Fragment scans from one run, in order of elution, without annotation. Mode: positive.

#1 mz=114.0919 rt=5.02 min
(101.3327 12%)
(114.0918 100%)

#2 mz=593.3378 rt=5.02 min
(124.0548 21%)
(143.0715 22%)
(178.1246 25%)
(189.1178 19%)
(191.1103 19%)
(195.1412 19%)
(227.1273 100%)
(245.1408 27%)
(385.1805 19%)
(387.1974 23%)
(399.2427 31%)
(401.2180 42%)
(415.2304 21%)
(429.2378 19%)
(539.2737 37%)
(557.3039 32%)
(575.3102 23%)
(591.3216 29%)

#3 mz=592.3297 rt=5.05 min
(167.1164 80%)
(227.1294 82%)
(229.1463 94%)
(275.1342 80%)
(279.1986 82%)
(282.1529 79%)
(379.2107 78%)
(387.2038 84%)
(388.1750 84%)
(393.2137 92%)
(401.2073 84%)
(415.2292 75%)
(416.7063 76%)
(439.2708 100%)
(467.3080 78%)
(555.3467 75%)
(557.3029 75%)
(573.3663 75%)

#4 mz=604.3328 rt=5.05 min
(125.0977 73%)
(157.0890 50%)
(189.1093 100%)
(213.1138 74%)
(217.1670 60%)
(229.1410 53%)
(307.1931 55%)
(351.2263 46%)
(388.2455 49%)
(399.2148 46%)
(475.3161 46%)
(567.3203 49%)
(569.2979 83%)
(570.3030 69%)
(572.3195 52%)
(583.3395 47%)
(585.5359 46%)
(602.3817 65%)

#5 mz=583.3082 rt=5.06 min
(127.0733 10%)
(209.1217 11%)
(210.1493 11%)
(225.1134 11%)
(227.1583 10%)
(250.7657 13%)
(255.1799 12%)
(283.0921 11%)
(287.0832 12%)
(311.1221 14%)
(395.2050 15%)
(396.2105 12%)
(399.1880 11%)
(453.2098 14%)
(541.3275 10%)
(581.3122 13%)
(581.3571 12%)
(583.3063 100%)

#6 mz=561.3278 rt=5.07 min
(107.0899 44%)
(126.1048 36%)
(171.1075 41%)
(175.0949 58%)
(213.1189 50%)
(227.1282 89%)
(282.1329 47%)
(285.1719 50%)
(295.1978 37%)
(370.2248 56%)
(373.2230 79%)
(378.2318 37%)
(401.2174 43%)
(523.4019 37%)
(525.3043 75%)
(526.3081 64%)
(543.3192 96%)
(544.3196 100%)

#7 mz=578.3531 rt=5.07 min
(171.0990 48%)
(213.1146 39%)
(227.1286 100%)
(290.7666 34%)
(329.1729 35%)
(356.2103 45%)
(369.2385 52%)
(373.2206 80%)
(387.2379 43%)
(397.2168 59%)
(401.2188 33%)
(521.3073 34%)
(543.3133 72%)
(558.2388 32%)
(561.3329 58%)
(562.3485 43%)
(575.3483 33%)
(576.3430 50%)

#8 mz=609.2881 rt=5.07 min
(83.0871 26%)
(135.0774 29%)
(139.0785 25%)
(209.0843 26%)
(227.1404 25%)
(242.9725 28%)
(271.0538 31%)
(283.1924 25%)
(382.2441 31%)
(387.2277 27%)
(391.2047 25%)
(417.2218 26%)
(422.1948 25%)
(435.2022 28%)
(567.2039 26%)
(577.2717 30%)
(607.3814 29%)
(609.2899 100%)

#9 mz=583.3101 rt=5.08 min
(109.0657 14%)
(121.0638 10%)
(125.0621 10%)
(147.0823 11%)
(173.0980 10%)
(215.0772 9%)
(259.0979 10%)
(265.1878 9%)
(275.2068 11%)
(277.1560 9%)
(295.1834 9%)
(395.2028 22%)
(423.2166 15%)
(508.9261 9%)
(580.3356 11%)
(581.2870 10%)
(581.3286 27%)
(583.3109 100%)

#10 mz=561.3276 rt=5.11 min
(125.0962 50%)
(213.1082 77%)
(215.1676 38%)
(227.1279 42%)
(245.1412 84%)
(250.0893 40%)
(294.2107 37%)
(315.0513 38%)
(355.2096 47%)
(369.2327 38%)
(387.2364 51%)
(397.2083 50%)
(401.2164 63%)
(415.2332 48%)
(525.2983 85%)
(543.3110 100%)
(544.3203 60%)
(559.2750 48%)

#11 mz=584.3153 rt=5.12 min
(95.0510 66%)
(100.0817 52%)
(125.0598 56%)
(125.0984 69%)
(126.0980 60%)
(140.0732 52%)
(151.0361 58%)
(151.0826 68%)
(151.1168 56%)
(160.0932 61%)
(165.1126 57%)
(206.1138 67%)
(227.1301 100%)
(291.1599 58%)
(410.2261 81%)
(413.2637 56%)
(515.2604 55%)
(581.3011 81%)

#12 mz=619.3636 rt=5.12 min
(173.1346 57%)
(189.1174 46%)
(211.0927 52%)
(261.1435 45%)
(320.1745 63%)
(369.2294 43%)
(413.2585 100%)
(431.2665 48%)
(433.2510 45%)
(475.3159 45%)
(523.3244 50%)
(532.3222 45%)
(583.3180 46%)
(584.3289 47%)
(605.3767 77%)
(612.5344 49%)
(616.3477 66%)
(617.3682 57%)

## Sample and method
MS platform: maXis
Sample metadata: method: C18 positive ESI, maXis Q-TOF; run type: blank
Study: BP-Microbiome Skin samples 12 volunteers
